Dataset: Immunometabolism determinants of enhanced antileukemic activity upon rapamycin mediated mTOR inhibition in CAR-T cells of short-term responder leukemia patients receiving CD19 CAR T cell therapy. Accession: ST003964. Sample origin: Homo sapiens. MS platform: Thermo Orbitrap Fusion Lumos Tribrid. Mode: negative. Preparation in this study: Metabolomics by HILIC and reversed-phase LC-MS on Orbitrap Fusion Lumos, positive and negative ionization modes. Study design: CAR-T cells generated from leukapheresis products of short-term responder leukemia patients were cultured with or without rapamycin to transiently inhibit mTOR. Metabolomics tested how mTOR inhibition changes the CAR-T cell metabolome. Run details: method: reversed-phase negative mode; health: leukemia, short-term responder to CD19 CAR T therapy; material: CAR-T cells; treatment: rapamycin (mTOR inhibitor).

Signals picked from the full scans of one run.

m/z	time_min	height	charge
329.1607	14.57	1.9e5	-
333.1556	14.57	1.7e5	-
553.0308	14.58	2.2e5	-
751.5462	14.58	1.5e5	-
165.0409	14.59	5.8e5	-
777.5498	14.59	1.9e5	-
591.0086	14.59	1.8e5	-
665.0423	14.60	2.5e5	-
725.0418	14.60	2.3e5	-
373.1451	14.60	2.0e5	-
701.0246	14.60	1.9e5	-
178.9933	14.60	1.8e5	-
742.5399	14.60	1.8e5	-
847.5896	14.60	1.6e5	-
803.5648	14.60	1.6e5	-
132.8679	14.60	1.6e5	-
253.0102	14.60	1.6e5	-
475.0398	14.60	1.4e5	-
750.5425	14.60	3.1e5	-
647.0517	14.60	2.3e5	-
806.5826	14.60	2.2e5	-
583.0205	14.60	1.8e5	-
173.0030	14.60	1.6e5	-
831.5950	14.62	6.3e5	-
369.3010	14.62	2.3e5	-
186.9988	14.62	2.0e5	-
635.0151	14.62	1.8e5	-
441.0367	14.62	1.7e5	-
269.2121	14.62	1.7e5	-
192.9288	14.63	6.8e5	-
478.2940	14.63	4.2e5	-
802.5602	14.63	3.7e5	-
118.9267	14.63	3.6e5	-
449.0431	14.63	2.1e5	-
192.9894	14.63	1.9e5	-
605.0046	14.63	1.9e5	-
285.0163	14.63	1.8e5	-
266.1512	14.63	1.8e5	-
309.0161	14.63	1.5e5	-
613.0308	14.65	2.1e5	-
243.0058	14.65	1.6e5	-
766.5393	14.66	2.0e5	-
562.9950	14.66	1.7e5	-
503.0340	14.66	1.6e5	-
299.2593	14.67	4.8e5	-
573.0372	14.67	2.2e5	-
148.9188	14.67	2.2e5	-
421.0298	14.67	1.8e5	-
689.0250	14.67	1.6e5	-
367.2853	14.69	5.8e5	-
625.0119	14.69	1.8e5	-
744.5546	14.70	2.8e5	-
538.9955	14.71	1.7e5	-
516.9925	14.71	1.6e5	-
221.0040	14.71	1.5e5	-
311.2230	14.72	2.2e5	-
613.0114	14.72	2.0e5	-
605.0252	14.72	1.8e5	-
395.0331	14.72	1.7e5	-
355.2854	14.72	2.9e5	-
697.0479	14.72	2.4e5	-
328.9862	14.72	1.6e5	-
402.9840	14.72	1.4e5	-
242.1762	14.73	1.5e5	-
297.2437	14.74	3.1e5	-
583.0015	14.74	2.1e5	-
541.0502	14.74	1.9e5	-
315.2543	14.74	1.7e5	-
423.0274	14.74	1.7e5	-
373.1453	14.74	1.6e5	-
309.0162	14.74	1.6e5	-
327.0250	14.74	1.5e5	-
257.1394	14.74	1.4e5	-
573.0372	14.75	1.9e5	-
313.2387	14.76	3.7e5	-
639.0277	14.76	1.8e5	-
243.0060	14.76	1.6e5	-
443.0336	14.76	1.5e5	-
492.9926	14.77	1.7e5	-
448.9868	14.77	1.5e5	-
186.9988	14.78	1.5e5	-
412.9871	14.79	1.7e5	-
571.0406	14.79	1.5e5	-
285.1260	14.80	2.9e5	-
178.9934	14.80	1.7e5	-
194.9058	14.80	1.7e5	-
426.9838	14.80	1.6e5	-
627.0285	14.81	1.9e5	-
306.9825	14.81	1.7e5	-
707.0516	14.81	1.6e5	-
388.9860	14.81	1.6e5	-
253.0103	14.82	1.6e5	-
521.0435	14.82	1.4e5	-
846.5854	14.84	3.6e5	-
257.1758	14.84	1.9e5	-
742.5397	14.84	1.9e5	-
575.0343	14.84	1.7e5	-
164.9969	14.84	1.6e5	-
605.0047	14.85	2.0e5	-
333.1556	14.85	1.7e5	-
199.0976	14.85	1.5e5	-
345.1555	14.85	2.0e5	-
470.9893	14.85	1.8e5	-
216.9895	14.85	1.6e5	-
473.2815	14.85	1.5e5	-
425.3278	14.86	4.7e5	-
118.9267	14.87	3.3e5	-
271.1186	14.87	1.8e5	-
819.5586	14.88	6.4e5	1
545.0431	14.88	2.6e5	-
715.0380	14.88	2.3e5	-
847.5892	14.88	2.2e5	-
599.0144	14.88	1.9e5	-
315.1451	14.88	1.9e5	-
743.0327	14.88	1.8e5	-
845.5731	14.88	1.8e5	-
373.1866	14.88	1.6e5	-
503.0344	14.88	1.5e5	-
266.1511	14.89	1.8e5	-
391.1974	14.90	2.0e5	-
381.3009	14.90	1.8e5	-
647.0513	14.91	1.8e5	-
571.0019	14.91	1.8e5	-
559.0021	14.91	1.8e5	-
492.9927	14.92	1.7e5	-
223.0284	14.93	5.7e5	-
239.0597	14.93	3.8e5	-
297.0473	14.93	2.1e5	-
526.9959	14.93	1.6e5	-
118.9263	14.94	3.3e5	-
277.0096	14.94	1.9e5	-
581.0052	14.95	1.9e5	-
423.0274	14.95	1.7e5	-
766.5390	14.95	1.7e5	-
621.0377	14.95	1.5e5	-
589.0116	14.97	1.7e5	-
341.2698	14.98	1.9e5	-
118.9265	14.99	3.5e5	-
204.9894	14.99	1.8e5	-
697.0472	14.99	1.8e5	-
627.0287	14.99	1.7e5	-
397.3324	15.00	3.6e5	-
597.0553	15.00	2.4e5	-
553.0310	15.00	1.9e5	-
333.1556	15.00	1.8e5	-
495.0456	15.01	1.5e5	-
603.0086	15.02	2.0e5	-
752.5592	15.03	3.3e5	1
844.5688	15.03	3.1e5	-
271.1186	15.03	1.6e5	-
427.0403	15.03	1.5e5	-
329.1607	15.04	1.8e5	-
317.0230	15.04	1.5e5	-
413.3276	15.05	6.3e5	-
571.0018	15.05	1.8e5	-
516.9927	15.05	1.8e5	-
470.9892	15.05	1.6e5	-
395.3166	15.05	3.1e5	-
847.5890	15.05	2.0e5	-
309.0164	15.07	1.5e5	-
518.9894	15.08	1.7e5	-
229.1081	15.08	1.6e5	-
495.4420	15.09	4.3e5	-
503.0341	15.09	1.9e5	-
609.0385	15.09	1.7e5	-
148.9188	15.09	1.7e5	-
118.9267	15.10	2.8e5	-
271.2277	15.12	6.5e5	-
383.3166	15.12	4.4e5	-
639.0286	15.12	2.0e5	-
243.0060	15.12	1.9e5	-
443.0335	15.12	1.9e5	-
199.0976	15.12	1.7e5	-
589.0117	15.12	1.7e5	-
581.0054	15.13	1.9e5	-
367.1976	15.14	3.6e5	-
540.9924	15.14	1.6e5	-
541.0501	15.14	1.6e5	-
453.3587	15.16	1.5e5	-
329.1607	15.17	1.7e5	-
538.9959	15.18	2.1e5	-
572.9982	15.18	2.0e5	-
239.0597	15.19	5.8e5	-
165.0409	15.20	6.5e5	-
155.0714	15.20	1.6e5	-
149.0096	15.21	2.8e5	-
609.0384	15.22	2.1e5	-
313.0786	15.22	2.0e5	-
229.1082	15.22	1.6e5	-
208.9843	15.22	1.6e5	-
729.1782	15.23	3.8e5	1
317.1607	15.23	2.1e5	-
551.0147	15.24	1.9e5	-
201.0769	15.25	2.5e5	-
743.0334	15.25	2.0e5	-
776.5471	15.25	1.9e5	-
118.9267	15.26	3.6e5	-
355.2854	15.26	2.2e5	-
199.0976	15.26	2.0e5	-
421.0299	15.26	1.7e5	-
309.0165	15.26	1.6e5	-
349.0294	15.26	1.5e5	-
560.9985	15.27	2.1e5	-
173.9262	15.27	1.9e5	-
573.0373	15.27	1.7e5	-
297.2437	15.27	1.7e5	-
262.9761	15.28	4.3e5	-
317.0231	15.28	1.7e5	-
701.0248	15.28	1.7e5	-
729.0536	15.29	1.9e5	-
757.0477	15.29	1.9e5	-
224.9979	15.29	1.8e5	-
333.1557	15.31	1.9e5	-
553.0312	15.31	1.9e5	-
679.0569	15.31	1.8e5	-
409.3328	15.32	6.4e5	-
411.3484	15.32	2.4e5	-
587.0357	15.32	2.0e5	-
294.1826	15.33	5.1e5	-
768.5548	15.33	4.9e5	1
681.2966	15.33	4.8e5	-
145.0506	15.33	3.0e5	-
541.0505	15.33	2.2e5	-
515.0334	15.33	2.0e5	-
593.0055	15.34	2.2e5	-
599.0351	15.34	2.4e5	-
118.9267	15.35	3.3e5	-
597.0554	15.35	2.8e5	-
647.0514	15.35	2.6e5	-
591.0277	15.35	2.4e5	-
503.0342	15.35	2.1e5	-
261.0158	15.35	2.0e5	-
707.0507	15.35	1.9e5	-
492.9929	15.36	2.4e5	-
475.0401	15.36	2.1e5	-
187.0976	15.36	2.0e5	-
155.0714	15.36	1.7e5	-
397.3325	15.37	3.1e5	-
116.9957	15.37	2.0e5	-
617.0252	15.38	2.8e5	-
317.1608	15.38	2.0e5	-
613.0309	15.38	2.0e5	-
665.0419	15.39	3.5e5	-
615.0457	15.39	3.1e5	-
341.0226	15.39	1.8e5	-
173.0819	15.40	2.2e5	-
575.0345	15.40	2.0e5	-
470.9892	15.41	2.2e5	-
605.0261	15.41	2.1e5	-
540.9926	15.41	2.1e5	-
515.0334	15.41	1.9e5	-
649.0313	15.41	1.8e5	-
313.0788	15.42	2.4e5	-
518.9896	15.42	2.2e5	-
495.0459	15.42	1.8e5	-
571.0406	15.43	2.2e5	-
243.1602	15.44	2.2e5	-
877.2156	15.45	2.3e5	-
701.0237	15.45	2.0e5	-
142.9925	15.45	1.7e5	-
395.0332	15.46	2.3e5	-
625.0502	15.46	2.2e5	-
285.2071	15.47	2.5e5	-
157.0507	15.48	3.7e5	-
297.0169	15.49	2.0e5	-
427.0402	15.49	1.8e5	-
132.9915	15.50	2.5e5	-
414.9842	15.50	2.3e5	-
134.8653	15.50	2.2e5	-
215.0924	15.50	3.8e5	-
545.0433	15.50	2.5e5	-
609.0176	15.50	2.5e5	-
340.2033	15.50	2.5e5	-
271.2278	15.50	2.4e5	-
241.1082	15.50	2.1e5	-
423.0276	15.50	2.1e5	-
309.0163	15.50	2.0e5	-
208.9844	15.50	2.0e5	-
697.0473	15.51	2.7e5	-
467.3745	15.52	3.1e5	-
322.2140	15.52	2.2e5	-
245.0034	15.53	3.5e5	-
166.9935	15.53	3.2e5	-
573.0374	15.53	2.3e5	-
294.9825	15.53	2.3e5	-
402.9842	15.53	2.2e5	-
551.0150	15.53	2.0e5	-
183.9919	15.56	4.3e5	-
593.0057	15.56	2.5e5	-
441.0366	15.56	2.4e5	-
117.9190	15.56	1.9e5	-
725.0417	15.57	2.6e5	-
531.0467	15.57	2.2e5	-
257.1031	15.57	2.1e5	-
182.9848	15.59	2.8e5	-
729.0180	15.59	2.8e5	-
495.0458	15.60	2.0e5	-
507.4781	15.62	5.9e5	1
197.0031	15.62	3.1e5	-
579.0083	15.62	2.4e5	-
647.0507	15.62	2.4e5	-
407.0335	15.62	2.2e5	-
528.9930	15.62	2.2e5	-
747.0433	15.62	2.2e5	-
224.9981	15.62	2.2e5	-
427.0400	15.62	2.1e5	-
426.9838	15.62	2.0e5	-
159.0663	15.63	6.4e5	-
675.0461	15.63	2.9e5	-
627.0290	15.64	3.1e5	-
521.0437	15.64	2.5e5	-
591.0093	15.64	2.4e5	-
185.0030	15.65	2.3e5	-
439.3796	15.65	2.9e5	-
375.0262	15.65	2.4e5	-
541.0505	15.65	2.3e5	-
241.1082	15.65	2.1e5	-
449.0433	15.66	2.6e5	-
143.0714	15.67	3.5e5	-
136.8917	15.67	3.2e5	-
132.8678	15.68	3.6e5	-
587.0357	15.68	2.2e5	-
134.8653	15.68	2.1e5	-
591.0482	15.68	2.1e5	-
117.9190	15.68	2.0e5	-
114.9341	15.69	6.2e5	-
651.0266	15.69	3.9e5	-
470.9893	15.69	2.0e5	-
742.5397	15.70	3.3e5	-
525.0372	15.70	2.4e5	-
589.0123	15.70	2.1e5	-
757.0469	15.70	1.9e5	-
455.3746	15.71	4.2e5	-
593.0251	15.71	2.5e5	-
503.0343	15.71	2.3e5	-
575.0533	15.71	2.3e5	-
378.9832	15.71	2.0e5	-
327.0252	15.72	2.1e5	-
601.0302	15.73	5.2e5	-
118.9269	15.73	3.9e5	-
437.3641	15.73	3.2e5	-
369.1932	15.73	3.2e5	-
243.0061	15.73	2.3e5	-
515.0335	15.73	2.1e5	-
261.0159	15.73	1.9e5	-
299.2594	15.74	3.5e5	-
493.0494	15.74	2.8e5	-
171.0074	15.74	2.4e5	-
635.0163	15.75	2.7e5	-
484.9869	15.75	2.3e5	-
299.9463	15.76	4.9e5	-
575.0349	15.76	2.2e5	-
208.9844	15.76	2.0e5	-
165.0409	15.77	2.5e5	-
309.0162	15.77	2.5e5	-
343.1400	15.77	1.9e5	-
300.9389	15.78	5.7e5	-
509.4575	15.78	2.5e5	-
425.3642	15.79	5.0e5	-
131.0350	15.80	3.8e5	-
494.9903	15.80	2.6e5	-
349.0295	15.80	2.1e5	-
647.0150	15.84	3.9e5	-
257.0044	15.84	3.3e5	-
330.9826	15.84	2.2e5	-
185.0030	15.84	2.1e5	-
533.0423	15.84	5.7e5	-
327.0067	15.84	4.9e5	-
661.0305	15.84	4.1e5	-
643.0402	15.84	3.8e5	-
733.0289	15.84	2.6e5	-
224.9977	15.84	2.4e5	-
460.9872	15.84	2.4e5	-
265.0103	15.85	3.2e5	-
725.0420	15.85	2.2e5	-
475.0399	15.85	2.1e5	-
287.0323	15.85	1.9e5	-
597.0558	15.86	2.3e5	-
639.0283	15.86	2.0e5	-
191.0136	15.87	3.1e5	-
421.0299	15.87	2.4e5	-
599.0148	15.88	3.0e5	-
593.0056	15.88	2.7e5	-
295.0190	15.88	2.5e5	-
609.0179	15.88	2.5e5	-
495.0459	15.88	2.1e5	-
531.0467	15.89	2.1e5	-
187.0976	15.89	1.9e5	-
579.5359	15.90	3.4e5	-
560.9988	15.90	2.5e5	-
747.0443	15.90	2.3e5	-
374.0138	15.90	2.0e5	-
277.0098	15.91	2.7e5	-
117.9190	15.91	2.5e5	-
239.0597	15.91	2.0e5	-
233.0042	15.92	3.4e5	-
255.0261	15.92	3.3e5	-
297.0170	15.92	2.4e5	-
341.0224	15.92	2.1e5	-
621.0383	15.93	2.5e5	-
